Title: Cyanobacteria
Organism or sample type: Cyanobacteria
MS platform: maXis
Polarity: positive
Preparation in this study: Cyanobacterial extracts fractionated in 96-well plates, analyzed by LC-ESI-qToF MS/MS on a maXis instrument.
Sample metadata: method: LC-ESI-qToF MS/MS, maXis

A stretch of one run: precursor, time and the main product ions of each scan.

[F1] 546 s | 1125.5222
535.2698|999, 593.2740|644, 533.2533|484, 536.2719|318, 594.2803|312, 534.2589|172, 537.2709|166, 595.2813|44, 538.2777|42, 579.2262|33

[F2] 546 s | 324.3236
324.3261|999, 146.0234|70, 184.1711|66, 233.2241|66, 266.2490|62, 160.1070|56, 114.9560|54, 237.2137|52, 279.2278|51, 254.2510|48

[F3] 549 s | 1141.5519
535.2695|999, 607.2914|662, 536.2734|407, 608.2927|257, 533.2533|96, 537.2722|86, 609.2939|68, 534.2571|65, 610.2919|26

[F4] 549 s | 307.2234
307.2232|999, 305.2442|410, 305.1688|108, 242.1996|74, 163.1494|72, 177.1228|72, 237.1219|66, 259.2018|66, 133.0981|64, 161.1339|64

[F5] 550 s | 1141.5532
535.2706|999, 607.2896|920, 536.2739|554, 608.2923|383, 533.2543|293, 609.2967|145, 537.2751|89, 534.2551|81, 579.2219|45, 543.2634|33

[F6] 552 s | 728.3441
710.3335|999, 711.3378|371, 634.3201|296, 501.2246|235, 502.2317|218, 728.3445|159, 651.3532|145, 452.2244|123, 490.2352|120, 236.1392|118

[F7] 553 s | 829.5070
829.5057|999, 226.9498|128, 519.2983|113, 783.4639|110, 784.4726|91, 743.4178|90, 662.3812|89, 533.2662|87, 746.4395|83, 369.1725|80

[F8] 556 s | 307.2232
307.2231|999, 305.2445|304, 305.1646|161, 241.1933|92, 305.3197|88, 255.1100|48, 122.1037|46, 172.0944|46, 135.1142|45, 250.1183|45

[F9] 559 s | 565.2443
565.2447|999, 503.2445|440, 537.2504|263, 226.9530|253, 492.2097|239, 563.3643|188, 285.2786|168, 521.2554|142, 563.4601|128, 505.1108|126

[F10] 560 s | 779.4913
779.4913|999, 761.4799|150, 661.1880|118, 185.0423|91, 541.2933|85, 469.2743|76, 385.1762|67, 560.2927|63, 762.4787|61, 612.3813|54

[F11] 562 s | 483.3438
483.3438|999, 481.2874|100, 418.3342|94, 464.3370|91, 436.4848|89, 445.3598|87, 480.5419|87, 382.3201|80, 444.1216|80, 446.8100|80

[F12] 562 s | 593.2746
593.2746|999, 534.2582|271, 533.2504|167, 505.2284|131, 355.1325|104, 289.2285|102, 506.2306|97, 128.0869|91, 372.2304|90, 460.2143|90

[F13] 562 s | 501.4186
501.4194|999, 226.9543|452, 499.3344|174, 105.0691|168, 499.4473|142, 499.3166|127, 362.9320|123, 477.8318|123, 461.2371|121, 134.1049|115

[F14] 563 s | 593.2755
593.2705|999, 533.2525|339, 534.2567|161, 505.2301|135, 447.2173|127, 461.2338|99, 319.1595|91, 243.1389|80, 466.5354|76, 514.2678|76

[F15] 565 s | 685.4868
685.4844|999, 519.4171|125, 509.2387|63, 551.2433|63, 623.1978|62, 279.0866|60, 328.1466|58, 642.4030|57, 160.1297|53, 522.5871|52

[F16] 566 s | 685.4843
685.4832|999, 226.9516|78, 446.3792|72, 683.4928|60, 198.0498|54, 637.2525|43, 132.0866|42, 667.3176|40, 158.9656|39, 144.9383|39

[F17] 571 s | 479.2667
479.2692|999, 445.2841|112, 477.3892|104, 476.3334|102, 333.1627|76, 155.1767|70, 269.1388|70, 347.2291|70, 116.0554|69, 237.1278|69

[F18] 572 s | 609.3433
609.3415|999, 607.2900|319, 581.3107|191, 522.2960|121, 533.2537|108, 421.2335|103, 535.2606|81, 494.2638|75, 507.2751|73, 534.2601|66

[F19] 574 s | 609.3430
609.3395|999, 607.2894|409, 533.2456|246, 421.2428|140, 534.2756|119, 422.2430|117, 582.3076|113, 581.3137|102, 425.8087|90, 460.2260|80

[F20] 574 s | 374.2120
374.2122|999, 278.1232|87, 142.0156|70, 149.1303|70, 354.1580|70, 238.9827|63, 268.7732|63, 137.0923|61, 162.0470|61, 295.1926|60

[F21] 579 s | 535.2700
535.2690|999, 533.2547|177, 507.2795|78, 435.2465|72, 533.3318|68, 448.2252|54, 275.2001|48, 447.2153|43, 532.3994|37, 303.6855|35

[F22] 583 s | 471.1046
471.1031|999, 172.1159|447, 116.0536|143, 468.4448|83, 468.5413|71, 50.8986|64, 188.0049|63, 200.9455|63, 218.0743|57, 469.4425|57

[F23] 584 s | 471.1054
471.1035|999, 116.0508|355, 172.1160|211, 468.4132|114, 222.2351|69, 469.4376|58, 469.2951|57, 468.5390|56, 312.3340|54, 173.1167|52

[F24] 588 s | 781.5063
781.5068|999, 603.5367|521, 602.5354|358, 778.5706|138, 693.4205|129, 585.5302|107, 779.5446|101, 694.4255|97, 301.0892|92, 158.9673|89

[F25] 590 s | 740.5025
740.4988|999, 651.4930|226, 705.4726|155, 724.4776|144, 723.4772|143, 171.0351|140, 592.4527|128, 652.4815|101, 407.2819|99, 564.4658|96

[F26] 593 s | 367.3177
367.3164|999, 326.3447|141, 365.1871|132, 252.8820|115, 145.0990|83, 296.0893|81, 158.9632|77, 184.8768|74, 159.1163|69, 326.7313|69

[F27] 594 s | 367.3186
367.3181|999, 252.8787|56, 334.1991|36, 364.7956|35, 131.0844|33, 181.1826|33, 276.1123|31, 364.3092|31, 364.8336|29, 324.2430|28

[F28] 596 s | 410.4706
410.4704|999, 408.3197|166, 185.1369|87, 392.7580|84, 121.1030|81, 359.2520|81, 364.2637|81, 372.1682|76, 350.3667|73, 356.2401|70

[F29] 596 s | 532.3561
532.3603|999, 226.9480|244, 465.2106|212, 507.2638|209, 530.3746|204, 530.3318|202, 329.2656|160, 529.3517|135, 276.1521|130, 435.2440|123

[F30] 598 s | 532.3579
532.3535|999, 530.5317|291, 529.3589|243, 329.2466|219, 465.2038|194, 508.2738|173, 447.2097|161, 111.0819|155, 166.0902|152, 171.0984|137

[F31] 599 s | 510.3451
508.5782|999, 510.3446|603, 374.8888|163, 397.2278|135, 471.1211|131, 216.9120|119, 298.2509|113, 373.7144|107, 155.0753|103, 90.9785|102

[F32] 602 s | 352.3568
352.3574|999, 332.3015|146, 282.2824|82, 350.1805|77, 128.1073|76, 137.0995|74, 100.0751|69, 111.1156|69, 232.1678|66, 350.2751|62

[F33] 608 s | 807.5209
807.5227|999, 789.5122|201, 185.0413|199, 498.3192|158, 497.3058|149, 301.0857|139, 569.3292|125, 721.4519|124, 583.3448|112, 181.0460|110

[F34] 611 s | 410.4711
410.4711|999, 408.3229|101, 214.2555|93, 363.7128|81, 351.2276|77, 274.1709|70, 351.2015|70, 390.8077|67, 233.1573|66, 157.0992|63

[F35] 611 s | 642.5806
642.5795|999, 640.4448|536, 314.2328|372, 371.1714|323, 501.3513|311, 270.1586|292, 601.0692|274, 226.9514|268, 241.1568|268, 495.8937|268

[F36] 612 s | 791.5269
791.5228|999, 497.3112|164, 498.3094|161, 621.3022|115, 788.5526|114, 643.2812|106, 158.9619|104, 226.9539|103, 343.1948|103, 644.2912|101

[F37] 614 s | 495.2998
495.2999|999, 226.9511|24, 362.9254|8, 493.3032|8, 413.2636|5

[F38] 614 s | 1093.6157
621.3054|999, 622.3073|559, 623.3149|145, 226.9491|46, 621.0483|32, 624.3177|28, 561.2850|25, 957.5178|25, 619.5563|24, 251.2591|24

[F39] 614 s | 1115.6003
643.2900|999, 644.2882|291, 645.3025|189, 642.5859|153, 566.8880|145, 646.2924|125, 475.2901|117, 921.5502|113, 430.9166|111, 568.8682|98

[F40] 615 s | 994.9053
522.5951|999, 523.5968|483, 994.8986|136, 524.5981|100, 226.9466|48, 525.5994|38, 569.3579|35, 314.2292|34, 862.5298|31, 430.9059|30

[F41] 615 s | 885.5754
495.2987|999, 496.3012|433, 413.2648|253, 496.5630|152, 522.5884|138, 414.2679|130, 883.6033|130, 824.0680|114, 340.2440|102, 497.3050|102

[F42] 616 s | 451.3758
451.3746|999, 413.2642|91, 425.8949|42, 295.1276|38, 266.8840|37, 382.3006|35, 378.3105|32, 337.2768|30, 270.3188|28, 449.3513|27

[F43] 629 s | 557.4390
557.4399|999, 407.2912|130, 555.8517|118, 106.9489|107, 153.0102|107, 226.9532|105, 554.6324|103, 464.0631|94, 285.8102|84, 516.4871|82

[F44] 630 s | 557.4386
557.4390|999, 555.3425|151, 226.9515|143, 177.1149|118, 405.2972|111, 298.9113|109, 413.3950|107, 216.9297|101, 554.8713|97, 555.3990|95

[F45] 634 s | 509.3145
509.3149|999, 306.8925|59, 492.5480|48, 226.9479|43, 507.4071|41, 471.8073|30, 371.1679|22, 506.3882|22, 410.3343|21, 367.8700|20

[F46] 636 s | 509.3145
509.3152|999, 410.3288|57, 226.9488|43, 306.8912|36, 69.9772|23, 130.1223|23, 135.0564|21, 476.9886|21, 372.9530|20, 471.7846|20

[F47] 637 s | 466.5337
466.5331|999, 242.2844|126, 463.4046|65, 214.2586|52, 325.0680|43, 393.8238|43, 449.4818|43, 464.6635|42, 125.1065|38, 230.9352|38

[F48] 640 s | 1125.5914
563.3027|999, 564.3050|601, 226.9507|301, 1121.7668|119, 1018.8389|113, 306.8992|103, 106.9613|98, 466.5335|98, 816.5279|96, 1057.5264|96

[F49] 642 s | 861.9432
522.5958|999, 523.5973|415, 226.9477|327, 859.7676|118, 407.3192|107, 341.0929|98, 592.8127|96, 164.9201|94, 813.3001|94, 412.3557|92

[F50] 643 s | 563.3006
563.3004|999, 561.4097|500, 226.9507|195, 430.9181|194, 435.2525|194, 362.9301|192, 535.3098|179, 536.3029|145, 535.2628|142, 294.9387|102

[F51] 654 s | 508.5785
508.5832|999, 441.2949|242, 506.5497|133, 430.9173|112, 142.9387|107, 294.7931|107, 368.9895|101, 442.2972|91, 308.8953|89, 178.9900|88

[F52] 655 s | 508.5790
508.5768|999, 441.2961|227, 506.5576|153, 306.8979|98, 492.2578|89, 491.4456|83, 165.1248|82, 506.3331|82, 261.7976|80, 441.1575|75

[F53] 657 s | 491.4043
489.3509|999, 395.2272|360, 491.3994|337, 488.3794|320, 270.3159|314, 392.2573|296, 242.2834|285, 149.0187|267, 489.4144|261, 363.7777|256

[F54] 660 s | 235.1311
235.1309|999, 157.9262|69, 144.8642|67, 233.1332|65, 90.9796|63, 135.0531|62, 202.1408|56, 212.8974|49

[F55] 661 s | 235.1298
235.1316|999, 137.1112|64, 151.8627|57, 197.0907|52, 155.8571|51, 179.0726|51, 233.0756|49, 210.8942|48, 186.8851|47, 214.8914|43

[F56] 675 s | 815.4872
747.4988|999, 748.5037|547, 469.2720|314, 749.5173|190, 226.9523|187, 519.2921|153, 750.5038|116, 259.0834|111, 430.9166|101, 679.6042|89

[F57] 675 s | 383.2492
342.2215|999, 344.2196|440, 343.2208|211, 315.2095|163, 345.2244|129, 217.0975|109, 245.1311|88, 259.1458|81, 316.2125|75, 247.1309|72

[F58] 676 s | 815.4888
747.4964|999, 748.5043|488, 749.5041|138, 769.4849|123, 679.6172|95, 678.5992|94, 158.9658|90, 770.4772|90, 469.2726|85, 470.2780|80

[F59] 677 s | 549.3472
497.2770|999, 549.3472|141, 547.4276|133, 464.5060|130, 532.4667|126, 243.2074|116, 451.9620|110, 547.3832|108, 408.2194|106, 206.9685|102

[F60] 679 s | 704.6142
704.6140|999, 430.9142|726, 226.9503|548, 362.9236|420, 158.9637|304, 498.8985|220, 227.9565|180, 566.8878|174, 569.4543|153, 294.9386|148

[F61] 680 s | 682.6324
682.6313|999, 158.9615|464, 263.1227|458, 569.4434|441, 151.0885|423, 226.9530|417, 522.6067|388, 146.1198|341, 679.4515|341, 475.3121|335

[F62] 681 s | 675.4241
675.4247|999, 146.1159|198, 673.4913|194, 673.5297|159, 671.5715|148, 181.0486|124, 232.9123|121, 211.0600|115, 667.9196|113, 236.1818|110

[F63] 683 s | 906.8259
226.9489|999, 362.9209|375, 634.8870|360, 702.8605|351, 158.9658|241, 227.9549|202, 773.5168|155, 430.9157|151, 774.5140|144, 857.6330|136

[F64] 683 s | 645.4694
645.4700|999, 627.4591|296, 643.5223|257, 519.3628|232, 559.3911|202, 558.4210|176, 642.5870|161, 599.4218|150, 643.4062|149, 628.4741|143

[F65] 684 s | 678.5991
678.5988|999, 264.2645|164, 263.1226|157, 675.4182|148, 362.9301|146, 146.0981|135, 265.2804|132, 664.6478|132, 158.9671|128, 216.9267|126

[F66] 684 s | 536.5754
536.5775|999, 284.2944|256, 142.9374|183, 520.5875|119, 534.5533|104, 318.7897|95, 533.3487|92, 289.7874|87, 142.1200|81, 496.3017|76

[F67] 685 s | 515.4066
515.4072|999, 193.1196|424, 237.1091|340, 226.9529|160, 227.9604|95, 238.1099|79, 235.1555|71, 274.7978|70, 363.7884|69, 308.8897|67

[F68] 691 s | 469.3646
469.3646|999, 466.5334|100, 467.5359|97, 467.2872|26, 226.9551|22, 388.0353|20, 296.3466|17, 381.3484|17, 426.1667|16, 116.0522|15

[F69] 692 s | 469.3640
469.3647|999, 466.5322|320, 467.5383|193, 172.1119|71, 466.8239|64, 432.9769|46, 466.2134|39, 286.0288|38, 440.3257|38, 453.4060|37

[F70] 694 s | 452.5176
452.5184|999, 228.2642|90, 449.3612|72, 387.9329|65, 105.9529|52, 243.2973|49, 408.4082|49, 450.5116|49, 382.3980|46, 242.2832|45

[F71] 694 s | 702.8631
226.9518|999, 430.9099|742, 158.9651|287, 362.9229|287, 498.8998|259, 522.6201|199, 294.9397|168, 566.8963|166, 700.4129|157, 431.9175|141

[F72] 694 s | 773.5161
773.5133|999, 226.9503|724, 430.9124|378, 362.9246|281, 704.6173|196, 158.9623|180, 517.2725|170, 498.3067|159, 497.3059|150, 498.9008|137

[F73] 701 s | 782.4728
782.4714|999, 226.9503|233, 576.5125|138, 779.5054|136, 515.8849|130, 498.8941|125, 780.5800|119, 352.9042|114, 227.9563|112, 128.9488|103

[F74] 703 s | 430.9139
226.9513|999, 429.3657|222, 158.9627|209, 227.9561|135, 429.3352|102, 187.1189|95, 160.9593|93, 214.1419|86, 375.3857|77, 191.1039|72

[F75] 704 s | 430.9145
226.9513|999, 158.9640|372, 429.3672|193, 362.9308|107, 429.3116|89, 294.9600|83, 388.3875|78, 227.1006|74, 346.3136|65, 228.9490|64

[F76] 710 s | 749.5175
749.5150|999, 709.3834|134, 469.2758|94, 711.3772|65, 746.5688|55, 521.3077|52, 746.8386|49, 226.9520|46, 158.9629|41, 710.3849|40

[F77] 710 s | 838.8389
226.9500|999, 634.8718|200, 430.9107|162, 702.8655|160, 362.9300|158, 566.8896|151, 773.5662|128, 495.5884|72, 294.9390|69, 494.5930|69

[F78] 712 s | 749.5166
749.5162|999, 711.3793|160, 226.9482|147, 709.3818|138, 469.2774|89, 710.3868|87, 746.8453|84, 633.3003|64, 747.4988|51, 747.5719|48

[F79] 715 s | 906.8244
226.9519|999, 904.5813|226, 430.9225|173, 702.8676|173, 634.8754|166, 770.8501|150, 158.9629|145, 838.8323|117, 783.3834|114, 904.6890|114

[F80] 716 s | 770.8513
226.9487|999, 158.9626|319, 362.9230|298, 430.9142|279, 498.8987|266, 566.8888|239, 431.9211|118, 499.9001|113, 636.4193|108, 638.4343|95

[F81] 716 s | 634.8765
226.9527|999, 362.9261|600, 430.9127|458, 158.9641|452, 632.5063|169, 431.9066|144, 294.9356|140, 498.9104|114, 632.5888|106, 364.9272|104

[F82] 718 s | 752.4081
711.3813|999, 709.3781|863, 710.3824|572, 226.9537|357, 712.3771|307, 749.5123|219, 634.3128|169, 653.3412|162, 694.3431|136, 693.3482|118

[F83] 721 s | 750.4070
709.3781|999, 710.3841|653, 711.3762|474, 712.3801|274, 750.4062|108, 226.9506|92, 495.5705|70, 693.3500|69, 746.8434|59, 696.3434|53

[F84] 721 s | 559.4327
559.4335|999, 279.1902|101, 535.2768|93, 555.8562|86, 557.4199|86, 537.3602|82, 511.1003|74, 96.0917|72, 381.3987|72, 212.9903|69

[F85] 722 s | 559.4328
559.4339|999, 279.1906|104, 226.9470|96, 557.3493|65, 556.4710|64, 289.2490|57, 289.9163|55, 158.9658|54, 283.1145|53, 516.5209|51

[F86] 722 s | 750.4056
709.3791|999, 711.3808|465, 710.3848|464, 712.3806|180, 693.3403|76, 158.9649|56, 713.3883|42, 695.3516|42, 747.5905|35, 750.4118|35

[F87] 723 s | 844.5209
775.5328|999, 776.5361|718, 797.5130|130, 777.5405|107, 497.3059|103, 519.2950|99, 226.9505|90, 778.5353|62, 842.7496|54, 239.2290|53

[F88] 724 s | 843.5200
775.5316|999, 776.5349|416, 777.5427|198, 497.3087|88, 519.2938|73, 841.6533|70, 798.5234|66, 313.2686|63, 778.5335|55, 299.0682|54

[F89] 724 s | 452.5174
452.5182|999, 228.2693|102, 386.2262|67, 432.9855|67, 450.3263|67, 184.2039|64, 366.3600|64, 164.9178|63, 178.9875|60, 256.2625|55

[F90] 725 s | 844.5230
776.5352|999, 775.5347|929, 226.9521|353, 797.4976|199, 497.3030|188, 777.5396|181, 778.5450|138, 356.2064|133, 799.5219|122, 430.9130|120

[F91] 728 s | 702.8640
430.9131|999, 226.9509|657, 158.9623|452, 566.8904|270, 362.9223|257, 498.9032|182, 634.8777|162, 420.2333|126, 345.1587|124, 636.4178|109

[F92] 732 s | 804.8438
146.1170|999, 362.9271|138, 158.9608|126, 430.9138|116, 498.9050|113, 147.1192|91, 634.8765|83, 668.5826|81, 226.9509|66, 566.8901|61

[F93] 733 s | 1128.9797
466.5362|999, 467.5378|554, 1128.9838|150, 226.9523|117, 430.9058|115, 158.9608|86, 796.7766|65, 1103.5881|58, 456.9515|56, 662.4581|56

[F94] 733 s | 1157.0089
494.5648|999, 495.5656|433, 498.9085|140, 1157.0125|132, 226.9526|116, 496.5700|100, 685.4368|86, 430.9215|83, 498.3935|83, 497.3945|77

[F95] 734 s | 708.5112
495.2644|999, 708.5077|746, 663.4498|697, 551.3301|447, 439.2055|427, 664.4540|351, 496.2712|224, 552.3256|211, 665.4606|123, 607.3881|110

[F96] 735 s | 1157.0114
494.5654|999, 495.5671|428, 498.9006|204, 226.9499|174, 686.4405|96, 497.3953|87, 685.4360|83, 496.5691|77, 362.9270|74, 485.1382|61

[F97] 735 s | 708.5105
708.5076|999, 663.4532|884, 495.2674|877, 551.3272|632, 664.4553|458, 552.3274|449, 496.2713|403, 439.2027|305, 497.2710|241, 607.3928|226

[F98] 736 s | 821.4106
685.4337|999, 226.9486|551, 686.4449|515, 687.4354|382, 161.1055|181, 158.9680|162, 154.1151|122, 405.3292|120, 362.9237|117, 269.2011|109

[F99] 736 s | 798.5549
136.1109|999, 226.9506|274, 137.1094|272, 685.4327|214, 498.9033|212, 362.9290|207, 158.9625|172, 592.8029|122, 430.9229|117, 65.0971|109

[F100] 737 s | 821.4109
685.4351|999, 686.4335|399, 226.9503|359, 687.4407|203, 164.1185|113, 470.2876|111, 160.1147|107, 162.1129|107, 261.0572|107, 430.9246|103

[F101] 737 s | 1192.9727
685.4360|999, 686.4412|506, 226.9489|234, 535.2712|224, 1192.9718|211, 566.8953|176, 536.2676|165, 362.9250|140, 498.9013|140, 727.4736|128

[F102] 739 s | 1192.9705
685.4343|999, 687.4376|478, 686.4415|432, 430.9152|230, 226.9515|215, 535.2682|185, 688.4218|127, 911.1094|121, 446.8649|118, 1192.9686|118

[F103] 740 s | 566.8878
226.9515|999, 362.9293|600, 430.9126|546, 158.9637|504, 294.9400|275, 502.4888|131, 498.9038|126, 564.6140|120, 195.7990|114, 228.9539|110

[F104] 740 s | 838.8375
226.9495|999, 158.9666|503, 566.8852|463, 430.9168|314, 702.8582|255, 770.8494|169, 362.9258|143, 178.1575|126, 294.9405|115, 634.8743|115

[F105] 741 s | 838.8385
226.9498|999, 566.8848|459, 430.9110|299, 362.9249|267, 158.9647|256, 634.8730|234, 702.8619|224, 499.9040|135, 770.8548|126, 294.9366|121

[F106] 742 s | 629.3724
629.3723|999, 530.5159|171, 362.9203|113, 447.2944|110, 430.9064|95, 117.0526|86, 626.6196|84, 226.9480|80, 427.3795|80, 627.4950|80

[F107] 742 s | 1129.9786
466.5329|999, 467.5359|487, 226.9513|288, 362.9252|170, 522.5995|142, 514.8960|116, 430.9087|111, 468.5380|92, 498.9050|90, 923.8182|87

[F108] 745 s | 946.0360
466.5326|999, 467.5390|392, 811.4656|273, 226.9483|266, 441.2885|165, 604.2991|142, 599.3969|132, 943.9942|126, 468.5419|109, 158.9664|105

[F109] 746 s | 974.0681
466.5344|999, 226.9506|470, 494.5677|402, 467.5384|323, 362.9259|195, 838.8310|179, 430.9182|102, 158.9645|78, 495.5725|74, 770.8403|72

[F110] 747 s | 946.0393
466.5321|999, 467.5363|227, 226.9516|100, 442.2948|82, 811.4622|75, 468.5381|74, 813.4573|72, 424.4505|59, 362.7495|58, 649.7538|57

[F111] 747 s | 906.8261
226.9505|999, 362.9253|446, 634.8765|246, 158.9638|236, 770.8594|224, 702.8574|211, 430.9182|198, 498.8976|147, 566.8846|133, 539.2395|103

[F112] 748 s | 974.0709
466.5323|999, 226.9497|790, 362.9230|426, 494.5629|356, 467.5368|334, 702.8604|199, 430.9156|189, 838.8272|183, 158.9667|145, 634.8634|131
